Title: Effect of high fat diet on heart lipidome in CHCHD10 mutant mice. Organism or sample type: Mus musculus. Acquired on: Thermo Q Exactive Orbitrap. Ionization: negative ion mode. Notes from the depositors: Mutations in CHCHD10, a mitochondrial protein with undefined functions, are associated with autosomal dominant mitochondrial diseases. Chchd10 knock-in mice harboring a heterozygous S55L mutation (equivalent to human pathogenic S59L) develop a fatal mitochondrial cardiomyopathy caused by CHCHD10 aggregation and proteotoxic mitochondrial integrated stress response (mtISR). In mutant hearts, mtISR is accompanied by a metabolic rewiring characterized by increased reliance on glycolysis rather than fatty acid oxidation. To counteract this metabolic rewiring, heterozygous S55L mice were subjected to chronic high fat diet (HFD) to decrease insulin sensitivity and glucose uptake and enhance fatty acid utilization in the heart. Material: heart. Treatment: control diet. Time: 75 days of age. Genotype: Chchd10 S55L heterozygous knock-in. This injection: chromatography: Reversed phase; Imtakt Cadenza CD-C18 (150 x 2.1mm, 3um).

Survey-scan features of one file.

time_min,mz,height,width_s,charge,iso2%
18.11,904.568,1.9e5,8,-,-
18.11,675.488,1.4e5,8,-,-
18.11,853.536,1.1e5,13,-,-
18.11,1263.794,1.0e5,9,-,-
18.13,1490.054,3.6e5,8,1,-
18.13,1433.070,3.5e5,5,1,-
18.13,1488.041,2.8e5,8,1,-
18.13,1464.043,2.7e5,7,1,-
18.13,1497.050,2.4e5,8,-,-
18.13,634.881,1.4e5,9,1,-
18.13,939.599,1.1e5,5,-,-
18.13,249.978,1.1e5,24,-,-
18.13,1560.127,1.0e5,6,-,-
18.13,925.584,8.3e4,9,-,-
18.13,820.550,7.9e4,6,-,-
18.15,862.598,6.2e5,18,-,-
18.15,800.549,4.5e5,26,1,-
18.15,691.001,3.2e5,63,-,-
18.15,1476.042,2.2e5,6,-,-
18.15,852.471,1.9e5,7,-,-
18.15,1470.033,1.8e5,7,-,-
18.15,892.607,1.7e5,9,-,-
18.15,806.477,1.5e5,6,-,-
18.15,1247.797,1.4e5,5,-,-
18.15,850.597,1.3e5,8,1,-
18.15,858.489,1.2e5,7,-,-
18.15,1295.821,1.1e5,7,-,-
18.15,650.950,5.0e4,13,-,-
18.17,785.509,3.8e5,8,-,-
18.17,1477.047,3.3e5,6,1,-
18.17,820.514,1.9e5,7,-,-
18.17,909.599,1.8e5,8,1,-
18.17,700.501,1.4e5,11,-,-
18.17,723.024,1.3e5,7,-,-
18.17,294.179,1.1e5,7,-,-
18.19,1496.045,2.6e5,7,-,-
18.19,1562.077,1.3e5,5,1,-
18.19,914.540,1.2e5,9,-,-
18.21,672.498,6.2e5,10,1,-
18.21,894.586,5.7e5,6,-,-
18.21,769.535,5.2e5,8,1,29
18.21,729.528,5.1e5,8,-,-
18.21,1237.778,4.7e5,9,1,37
18.21,1248.802,1.4e5,6,-,-
18.21,1502.064,7.2e4,5,-,-
18.23,1572.125,4.1e5,5,1,-
18.23,1524.097,3.7e5,9,1,-
18.23,1279.825,3.0e5,3,1,-
18.23,928.592,3.0e5,8,-,-
18.23,749.602,2.3e5,8,-,-
18.23,690.005,1.4e5,22,-,-
18.25,1598.135,3.4e5,7,-,-
18.25,221.154,6.2e4,15,-,-
18.26,675.497,2.1e5,7,-,-
18.28,591.522,4.0e5,9,-,-
18.28,824.580,2.5e5,8,-,-
18.28,934.535,2.4e5,5,-,-
18.28,201.272,1.1e5,6,-,-
18.30,715.573,5.5e5,11,1,-
18.30,1335.115,4.0e5,7,1,-
18.30,1532.105,3.7e5,10,1,-
18.30,719.543,3.4e5,11,-,-
18.30,201.397,2.9e5,9,-,-
18.30,888.535,2.7e5,8,-,-
18.30,1507.094,2.3e5,13,-,-
18.30,931.554,1.9e5,7,-,-
18.32,765.566,2.3e5,7,-,-
18.34,701.513,4.0e5,9,-,-
18.34,573.526,2.2e5,7,-,-
18.36,207.257,2.2e5,7,-,-
18.38,1385.131,3.5e5,7,-,-
18.38,834.604,2.4e5,11,-,-
18.40,1585.198,5.6e5,8,1,77
18.40,847.565,4.9e5,6,-,-
18.40,859.607,4.6e5,7,-,-
18.40,1560.128,4.5e5,10,1,-
18.40,213.901,4.4e5,9,-,-
18.40,906.623,3.7e5,9,-,-
18.40,855.250,3.7e5,9,1,-
18.40,1565.962,3.5e5,46,-,-
18.40,853.919,3.0e5,6,-,-
18.40,948.595,2.3e5,9,-,-
18.40,213.776,1.0e5,6,-,-
18.42,770.569,5.2e5,7,-,-
18.42,984.548,3.3e5,7,-,-
18.44,754.540,5.8e5,10,1,-
18.44,827.629,4.7e5,17,1,-
18.44,1247.798,3.7e5,8,1,-
18.44,897.597,3.1e5,7,-,-
18.44,1131.728,2.7e5,7,-,-
18.44,1266.984,2.1e5,31,-,-
18.46,1524.097,3.8e5,9,-,-
18.46,893.610,3.1e5,7,-,-
18.46,205.410,2.3e5,6,-,-
18.46,835.532,1.9e5,7,-,-
18.47,870.584,2.7e5,8,-,-
18.47,1521.146,2.3e5,6,-,-
18.47,742.592,2.3e5,5,-,-
18.49,1520.068,4.5e5,6,-,-
18.49,1148.720,3.2e5,5,-,-
